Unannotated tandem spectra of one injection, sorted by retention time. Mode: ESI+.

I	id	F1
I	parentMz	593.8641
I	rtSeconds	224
 m/z (Th)       int
===================
  86.0968       241
  86.1114       174
 116.0726       125
 129.1015       170
 131.1167       295
 156.0558       133
 157.0810       154
 173.1288       137
 225.1349       129
 226.1534       141
 242.1507       535
 279.1377       664
 388.7383       133
 408.9121       145
 409.8965       170
 416.4345       166
 418.9247       174
 432.8779       170
 445.7976       170
 449.9459       166
 454.8098       237
 471.4938       183
 473.0192       183
 473.2969       199
 473.3317       149
 473.4222       141
 473.8112       145
 474.7931       220
 477.4100       191
 483.8947       149
 486.0397       166
 508.3388       166
 537.3207       162
 537.8237       129
 564.6522       141
 593.8641      1000

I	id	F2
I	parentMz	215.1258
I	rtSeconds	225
 m/z (Th)       int
===================
  56.9654       203
  58.9606       147
  72.9417       112
  73.9546       142
  76.9333       102
  84.9619      1000
  86.9526       320
  90.9063       183
  91.9051       102
  94.9453       147
  95.0863       117
  96.9460       193
  96.9953       157
  98.9767       234
 100.9931       137
 102.9313       132
 113.9538       107
 113.9884       462
 116.9632       157
 128.9500       142
 128.9834       167
 132.9744       147
 133.9292       107
 136.9353       102
 140.0704       117
 141.9714       117
 143.0414       152
 156.9595       178
 156.9969       112
 158.0142       132
 158.9741       142
 171.0634       147
 184.8823       112
 184.9112       142
 192.8892       122
 208.8957       112

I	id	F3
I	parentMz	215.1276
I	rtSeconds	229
 m/z (Th)       int
===================
  71.0865        63
  72.9365       108
  84.9605       357
  85.9690        97
  94.0739        76
 100.0247        76
 101.9927        91
 110.9769        63
 117.9779        76
 128.9885       133
 131.0126       135
 132.0174        61
 133.9325        76
 139.0415        76
 142.9534        65
 143.0038        61
 156.9658       102
 159.9790        65
 160.9325        61
 161.0489        95
 168.0325        78
 169.1561        72
 170.9923        68
 172.9592        72
 173.0145        59
 173.0401        82
 174.9722        63
 175.0392        70
 176.9819        59
 183.8565        91
 184.9696        66
 185.0449        66
 189.0439        74
 199.0002        80
 208.0409        68
 215.1266      1000

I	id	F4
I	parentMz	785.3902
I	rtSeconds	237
 m/z (Th)       int
===================
 140.0678       126
 158.0883       191
 266.1669       108
 428.2936       112
 454.2081       166
 584.8981       119
 607.9631       116
 612.2964       112
 616.9026       126
 624.6401       130
 640.6940       213
 642.8796       126
 648.5938       130
 652.2827       130
 654.3669       199
 668.8793       137
 675.8899       116
 680.7168       130
 698.7202       152
 712.0324       123
 713.8804       137
 720.0471       116
 743.0215       116
 751.3130       134
 756.3275       134
 757.6616       155
 758.0066       112
 759.9986       141
 767.7473       126
 774.0273       130
 781.8425       116
 782.4673       957
 782.9647      1000
 783.1157       144
 783.4697       682
 783.7662       162

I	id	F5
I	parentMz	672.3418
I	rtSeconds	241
 m/z (Th)       int
===================
  70.0668        87
 136.0778       111
 147.0786       166
 148.0797        38
 169.1359        77
 197.1299       184
 211.1435        79
 218.1110        84
 233.1322        51
 261.1254        40
 339.2030        39
 344.1266        82
 357.2144        84
 358.2204        46
 361.1929        48
 428.2497       220
 429.2557        41
 488.2554        62
 492.7540       159
 493.2459        45
 494.2319        45
 524.8657        40
 544.3177        40
 574.2860        88
 585.3074        46
 586.9671        41
 599.3062       118
 599.8075       126
 600.3081        55
 615.7747        43
 622.8122       186
 623.3064       153
 623.8157        99
 639.5675        40
 660.6113        40
 672.3426      1000

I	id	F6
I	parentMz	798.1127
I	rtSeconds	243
 m/z (Th)       int
===================
 147.0779        98
 200.1688        50
 216.1351       115
 237.1215        48
 297.1896        66
 315.2021        48
 357.2112        71
 428.2885       138
 429.2946        81
 490.2256        51
 492.7507        66
 524.8279        60
 560.3654        69
 574.3375        90
 574.3668       193
 574.8664       183
 622.8048        81
 623.3098        51
 625.4212        50
 662.7903        51
 666.3626        55
 686.3167        54
 696.5339        59
 744.4084        56
 773.1320        67
 782.3907        54
 791.8475        60
 792.4398        75
 793.1331        69
 794.1152       118
 794.4661        69
 796.3777       253
 796.4574        51
 798.1118      1000

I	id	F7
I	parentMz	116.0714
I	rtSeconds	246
 m/z (Th)       int
===================
  55.9355       225
  56.9667       187
  57.9349        93
  58.9618        88
  69.0703       159
  71.9289       176
  72.9370      1000
  76.9265       154
  78.0465       159
  78.9848       368
  90.9482       154
  94.0195        49
  97.9680       203

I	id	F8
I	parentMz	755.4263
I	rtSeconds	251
 m/z (Th)       int
===================
  86.0994        93
 135.0054       219
 147.0762       154
 213.1611       159
 230.1586       126
 233.1301       105
 266.1612        98
 267.1660       195
 341.1832       162
 342.1862       103
 428.2854       159
 524.3242       159
 558.7803       118
 574.3646       226
 574.8571       146
 577.5612       118
 585.3131        98
 600.4904        95
 619.8613       118
 622.4850        98
 634.4885       100
 636.9050       113
 642.0704       108
 663.8403       108
 675.6162       111
 676.3258       116
 682.1111       111
 684.6924       134
 748.7146       141
 749.0515       157
 751.4023       172
 752.0658       159
 752.3947       257
 752.9426       103
 753.0850       146
 755.4286      1000

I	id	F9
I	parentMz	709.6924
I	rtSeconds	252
 m/z (Th)       int
===================
  86.0976        65
 147.0779        59
 213.1250        92
 228.1718       135
 243.1342        81
 263.1392        84
 357.1542        61
 361.2010        62
 431.7167        73
 496.3134       150
 528.3384        61
 576.2207        76
 585.9667        62
 601.2606        64
 604.2799        70
 610.2534        80
 610.7615        59
 613.6238        77
 624.2954        90
 631.2614        61
 641.3510        59
 665.6097        59
 669.5575        81
 674.6761        59
 676.6980       138
 677.0342       191
 677.3649        83
 678.5587        62
 680.3250        70
 681.0192        81
 706.0048        76
 706.3412        76
 706.6505        59
 707.8319        71
 708.0809        58
 709.6957      1000

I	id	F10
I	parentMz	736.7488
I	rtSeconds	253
 m/z (Th)       int
===================
  86.0976       289
 129.1022        74
 132.1022        75
 245.1881       168
 266.1627        87
 435.2587        48
 520.3087       116
 602.3120        42
 617.0095        49
 617.3380        48
 655.0209       176
 655.3576       183
 655.6875       112
 656.0224        49
 663.0174        38
 663.3455        40
 683.3856        45
 683.7201        95
 684.3849        40
 692.7185       187
 693.0492       311
 693.3851       266
 693.7179        91
 697.3872        50
 730.7388        93
 731.0723       166
 731.4107        63
 733.3974       161
 733.7307       130
 734.0651       104
 734.3328        85
 734.3909        72
 734.6721       136
 734.7324        48
 735.0026        54
 736.7485      1000

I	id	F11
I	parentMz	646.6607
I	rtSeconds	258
 m/z (Th)       int
===================
 106.0508        84
 120.0804        55
 212.1413       156
 226.1191        71
 230.1120        46
 323.1720       326
 324.1738        72
 331.1607       218
 332.1644        65
 411.1898       100
 419.7203       306
 420.2230       193
 428.2149      1000
 429.2162       126
 430.2198        65
 504.2564       136
 504.5929       106
 536.6099       139
 536.9438       171
 537.2780       130
 541.7726        50
 551.2798        51
 574.6304        71
 574.9720        52
 575.2819        76
 607.8245        46
 611.6446        52
 612.3123        56
 616.8334       120
 617.3292       113
 638.3467        54
 640.6543        64
 640.9883        92
 641.3262        54
 644.8366        72
 645.0804        59

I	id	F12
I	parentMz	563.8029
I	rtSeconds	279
 m/z (Th)       int
===================
  70.0661       367
  86.0977        22
 120.0825        66
 126.0551        22
 147.0779        38
 183.1505       115
 211.1457       120
 244.1307       565
 245.1335        79
 296.1619        33
 324.1575        22
 341.1833      1000
 342.1866       156
 343.1883        27
 385.7001        37
 386.2024        22
 393.7158        37
 395.2314        62
 409.2455        25
 442.2418        47
 442.7426        29
 488.2504        65
 508.3148        37
 526.2705        38

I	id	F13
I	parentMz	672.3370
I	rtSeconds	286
 m/z (Th)       int
===================
  70.0658       193
 104.0527        23
 159.0925       131
 160.0965        20
 183.1530        31
 188.0719       459
 189.0782        32
 205.0984      1000
 206.1018       106
 211.1456        72
 244.1311        21
 263.1401       121
 318.1837        54
 325.1886        23
 341.1838        70
 415.2350       253
 416.2401        77
 462.2371        29
 535.3208        34
 562.2932        26
 566.6093        65
 605.2911        24
 665.9999        23
 666.3356        26

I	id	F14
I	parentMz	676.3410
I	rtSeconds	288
 m/z (Th)       int
===================
  70.0654       202
  86.0981        56
 101.0711        27
 104.0534       121
 120.0830        98
 133.0858        33
 136.0781        53
 166.0872        55
 181.0972        31
 201.1046        51
 205.0967        27
 209.0927        28
 213.1248       159
 217.1346        35
 229.1004        51
 244.1288        40
 245.1147       177
 263.1403      1000
 264.1432       186
 341.1835        86
 342.1869        41
 374.1730        60
 376.1705       104
 392.1809        68
 480.7534        26
 488.7619        41
 545.2747        59
 545.7748        34
 546.2766        40
 562.7961        30
 588.3016        42
 593.8004        62
 594.3000        37
 610.8240        56
 611.3209        50
 676.3386       248

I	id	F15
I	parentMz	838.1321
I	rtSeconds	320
 m/z (Th)       int
===================
  70.0658        30
  74.0592        23
  86.0965        66
 101.0727        23
 120.0821        26
 245.1145      1000
 246.1170       143
 247.1209        24
 326.1771        26
 342.1825        32
 344.1841        52
 355.1610        28
 360.1955        20
 373.1745        47
 392.1924        22
 453.2503        31
 455.2657        30
 545.7976        32
 546.2940        22
 555.3261        22
 583.3257       208
 584.3247        98
 585.3262        30
 624.3708        40
 625.3694        26
 635.3535        28
 636.3395        26
 638.3489        47
 645.8524        24
 646.3613        37
 653.3633       214
 654.3668        56
 655.3617        26
 682.3934        26
 827.4316        81
 828.4266        40

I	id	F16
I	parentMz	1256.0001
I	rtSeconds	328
 m/z (Th)       int
===================
 227.1060        36
 326.1713       238
 327.1752        50
 344.1814        92
 355.1608        33
 454.2285        31
 457.2164        37
 472.2404        27
 475.2225      1000
 476.2240       261
 477.2223        76
 478.2236        24
 566.3339        29
 583.3290        47
 603.2819        85
 604.2856        21
 716.3677        27
 782.3849        20
 838.4324       110
 838.9298       136
 839.4299        55
 839.9231        39
 908.4819        29
 926.4920        61
 927.4957        36
1057.5365        93
1058.5428       105
1059.5311        36

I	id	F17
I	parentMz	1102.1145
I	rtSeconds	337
 m/z (Th)       int
===================
 227.1045        64
 249.1295        24
 298.1770        46
 326.1722       327
 327.1738        47
 342.1809        34
 355.1610        22
 454.2307        37
 457.2083        21
 475.2226      1000
 476.2264       230
 477.2240        68
 478.2249        22
 583.3228       167
 584.3271        71
 603.2794        69
 604.2808        27
 716.3625        39
 751.4355        53
 800.4792        25
 809.4170        33
 864.5073        23
 908.4829        35
1046.6211        27
1057.5372       177
1058.5403        96
1059.5450        38

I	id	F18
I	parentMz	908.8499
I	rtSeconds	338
 m/z (Th)       int
===================
  72.0811       175
  86.0981        53
 120.0806        58
 227.1042       150
 231.1708       153
 296.1978       106
 326.1710       423
 327.1741        79
 342.1827        70
 453.2485        89
 454.2350        52
 454.7476       104
 455.2670       107
 457.2668      1000
 458.2694       214
 545.7972        63
 546.2985       103
 583.3240       432
 584.3302       130
 585.3256        83
 602.3413        92
 635.3539       118
 636.3411        55
 638.3499       159
 639.3522        53
 645.8519        86
 651.8736        87
 652.3771        60
 653.3615       767
 654.3636       471
 744.4202        60
 793.4497        66
 793.9556        83
 794.4476        55
 834.4723        56
 842.9846        68

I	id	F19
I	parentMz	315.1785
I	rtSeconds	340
 m/z (Th)       int
===================
  77.0370        97
  81.0708       179
  84.9600       164
  95.0503        94
  95.0849        85
 104.9845       112
 111.0460       109
 119.0857        85
 120.9874       134
 121.9620       109
 123.0847        88
 128.9936       106
 129.9986        88
 131.0049       170
 139.0057       100
 142.0014       115
 143.0009       109
 146.0131        97
 151.0140        85
 154.9630       100
 166.0590       149
 169.9745       106
 173.0503       103
 182.0266        97
 186.9200       119
 197.9093        88
 205.0773       109
 225.8845       100
 230.8710        97
 231.9428       103
 236.0346       149
 251.8887       115
 258.8673       103
 260.9861       103
 300.2043        88
 315.1787      1000

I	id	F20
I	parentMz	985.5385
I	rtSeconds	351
 m/z (Th)       int
===================
 150.0605       102
 226.1196        87
 227.1039       292
 249.1279       356
 296.1939       109
 298.1794       101
 326.1727       529
 331.1600        93
 340.1625       145
 342.1829       193
 376.2225       189
 395.2664       134
 453.2430       153
 454.7466        94
 455.2541       102
 467.2736       111
 475.2225      1000
 476.2241       294
 537.2980       122
 583.3229       344
 584.3250       156
 585.3273       101
 602.3426        85
 620.3464       168
 621.3452        89
 638.3511       263
 641.8456        88
 689.8821       101
 690.3978        89
 693.3934       112
 693.8950        87
 924.5054       179
 925.0099       208
 925.5089        89
 926.0096        91
 926.5058        86

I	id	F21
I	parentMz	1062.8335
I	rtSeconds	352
 m/z (Th)       int
===================
  72.0821      1000
 262.1440       330
 300.1919       320
 340.1606       562
 345.1856       330
 375.2264       526
 463.2556       500
 464.2646       268
 467.2698       448
 496.2811       583
 516.8111       732
 517.3120       438
 520.2676       253
 539.8019       278
 545.7895       314
 575.3328       325
 583.3166       273
 589.3286       531
 589.8326       521
 590.3352       273
 598.3135       258
 638.3646       325
 641.3362       299
 652.3743       253
 652.8505       397
 693.8857       304
 707.3723       253
 737.4125       294
 743.4239       448
 934.5316       299
 956.8583       407
 968.0093       469
 968.5234       851
 969.5225       283
1032.6099       871
1034.6055       253

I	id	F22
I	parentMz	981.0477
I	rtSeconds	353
 m/z (Th)       int
===================
  86.0956       272
 227.1023       588
 231.1706       215
 298.1827       197
 312.1695       268
 326.1684       592
 327.1705       237
 342.1829       316
 453.2455       456
 454.7417       241
 457.2690      1000
 458.2751       434
 467.7772       228
 472.2899       364
 475.2249       237
 476.2169       197
 531.2777       329
 545.7971       237
 583.3232       588
 584.3234       211
 585.3217       211
 586.3302       232
 620.3423       526
 620.6910       202
 638.3631       268
 639.3548       224
 652.3746       312
 652.9233       206
 684.8865       228
 721.2709       202
 794.7250       211
 799.8278       202
 809.4199       364
 925.0100       575
 925.5084       346
 926.0084       285

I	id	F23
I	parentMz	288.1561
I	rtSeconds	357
 m/z (Th)       int
===================
  88.0774       324
 101.9559       269
 131.0541       234
 131.9974       421
 156.8908       276
 162.7972       290
 166.9556       228
 173.0053       269
 173.9329       303
 186.1223       241
 189.9896       241
 198.9883       234
 208.9793       365
 210.9474       352
 213.1467       303
 214.0443       297
 219.9715       283
 220.9394       303
 221.0011       331
 224.9766       303
 226.1804       359
 226.1946       276
 226.9800       303
 228.9536       269
 233.0959       241
 234.0100       290
 235.1310       262
 241.0723       331
 247.9654       269
 248.1252       248
 251.8610       262
 261.0605       241
 267.9804       248
 270.2180       262
 285.1346       248
 288.1541      1000

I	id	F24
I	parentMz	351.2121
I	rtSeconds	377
 m/z (Th)       int
===================
 101.0613       475
 102.0545       146
 103.0779       151
 125.0244       155
 135.0143       146
 177.1728       142
 179.0657       155
 185.1150       142
 212.1789       183
 228.9796       183
 232.0555       151
 249.0287       142
 250.9133       155
 252.0432       178
 258.9599       173
 260.9962       146
 268.9327       169
 272.0934       210
 278.0706       164
 278.9154       169
 279.1147       142
 279.1705       142
 280.0314       151
 287.0602       164
 289.1830       146
 295.9403       151
 297.9786       160
 298.9427       142
 304.9820       151
 305.2109       151
 307.8467       183
 309.0267       160
 319.1076       164
 348.2147       233
 349.1858       338
 351.2148      1000

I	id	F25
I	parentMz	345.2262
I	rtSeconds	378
 m/z (Th)       int
===================
  82.9436       116
  84.9574       153
  85.1017       165
  85.9530       141
  94.0739       108
  95.0851       116
 113.9874       213
 115.0065       125
 127.0087       141
 139.1130       157
 140.0722       108
 151.9861       165
 153.0202       116
 167.1001       141
 172.9442       116
 173.0496       141
 173.0643       112
 175.0751       149
 184.9455       120
 190.9628       129
 192.9229       112
 193.9180       157
 198.9341       157
 209.0227       133
 214.8077       133
 220.9305       145
 222.9431       120
 227.9887       133
 230.0353       129
 251.1829       145
 256.8842       145
 261.1018       125
 262.8265       145
 332.9756       120
 341.8535       137
 345.2251      1000

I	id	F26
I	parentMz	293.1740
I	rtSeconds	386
 m/z (Th)       int
===================
  69.0690       304
  81.0704       270
  85.0662       313
  95.0509       461
  97.1080       278
 107.0860       400
 111.0829       296
 121.1012      1000
 123.1206       278
 133.1031       487
 137.1013       287
 140.0015       287
 143.1062       313
 149.1387       287
 151.1122       800
 156.1448       365
 157.0797       339
 165.1329       287
 167.1376       313
 173.1096       304
 173.1350       278
 181.1096       391
 208.9858       313
 217.0672       287
 219.0853       296
 229.8838       278
 258.0954       313
 259.9925       330
 260.9006       296
 264.1385       478
 273.8686       339
 277.2167      1000
 283.2621       356
 291.1575       330
 291.1950       687
 293.1707       904

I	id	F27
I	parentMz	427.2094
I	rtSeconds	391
 m/z (Th)       int
===================
 107.0474        73
 129.9878        91
 135.0107        89
 139.0659       101
 180.1020        82
 182.1771       110
 185.1187       115
 186.1224        73
 191.0724        77
 250.1766       134
 259.2467        84
 262.1165        89
 287.0798        77
 288.9194       138
 295.0789        89
 296.9063        70
 310.8658        84
 315.2590        70
 320.1310        80
 338.9316        75
 344.0506        96
 344.1414        87
 350.0406       117
 359.9890        75
 362.0282        80
 363.8553        70
 365.9394        73
 367.0042        84
 368.1542        89
 374.0959        77
 381.0750        87
 382.0753        87
 382.9989        75
 384.0393        70
 425.2302        77
 427.2101      1000

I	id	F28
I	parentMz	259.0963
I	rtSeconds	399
 m/z (Th)       int
===================
  70.0659       246
  80.9500       233
  81.0707       133
  84.9619       175
  88.0759       392
  89.0799       150
  93.0738       162
  98.9766       188
 106.0863       492
 128.9880       204
 137.1313       196
 158.9710       267
 166.9852       162
 171.9806       217
 173.1290       137
 176.0134       175
 182.0330       167
 189.9593       154
 191.0609       162
 191.9913       137
 192.0642       175
 198.9994       154
 199.1664       196
 202.9521       204
 205.9275       188
 210.9746       137
 219.9258       242
 222.9953       150
 227.0177       137
 230.9917       146
 233.1544       142
 238.1559       150
 239.0093       142
 239.0412       137
 256.2675       188
 259.0944      1000

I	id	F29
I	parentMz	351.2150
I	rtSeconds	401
 m/z (Th)       int
===================
  64.9774       134
  71.0853       156
  84.9607       117
 101.0209       125
 123.1232       121
 134.0022       117
 135.0048       139
 139.1104       156
 146.9743       121
 149.0605       165
 153.0077       130
 160.9931       130
 174.0528       130
 184.9412       208
 188.0246       156
 191.0598       139
 194.8635       125
 204.8901       208
 207.0993       156
 209.0475       143
 212.9510       134
 214.0484       125
 217.0390       134
 219.0952       151
 220.9925       143
 226.0806       169
 229.0250       177
 233.0178       125
 246.9822       182
 256.8646       147
 275.0128       143
 288.7944       121
 305.1628       134
 328.8878       125
 344.9626       134
 351.2168      1000

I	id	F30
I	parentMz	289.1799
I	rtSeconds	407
 m/z (Th)       int
===================
  88.0758        82
  90.9781       213
  97.0672        78
  98.9868        72
 103.0764        80
 111.1182        64
 114.0408        74
 144.1043        72
 145.9709        90
 156.0293        68
 157.0895        86
 166.9778       113
 174.9890        70
 191.0019        70
 201.9806        64
 207.0388        80
 211.1020        76
 225.0485        70
 227.9939        70
 228.9747        72
 229.9075        94
 230.9265        72
 233.1495        78
 235.0720        72
 237.1065        70
 237.9883        66
 239.9867        88
 246.8595        66
 247.9907        90
 249.0966        72
 249.1323        70
 259.0336        84
 263.0255        72
 270.0526        82
 287.1448       150
 289.1783      1000

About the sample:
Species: Fusarium domesticum
Mass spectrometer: impact
Study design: Cheese-rind fungi were grown alone as monocultures on cheese curd agar and profiled by MS2 metabolomics. The design compares the metabolite profiles of different fungal species and strains, with a methanol blank run alongside.
This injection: medium: cheese curd agar; strain: 554A; treatment: monoculture (no partner)
Title: Fungi IKproject pooledbiologicalreplicates MS2
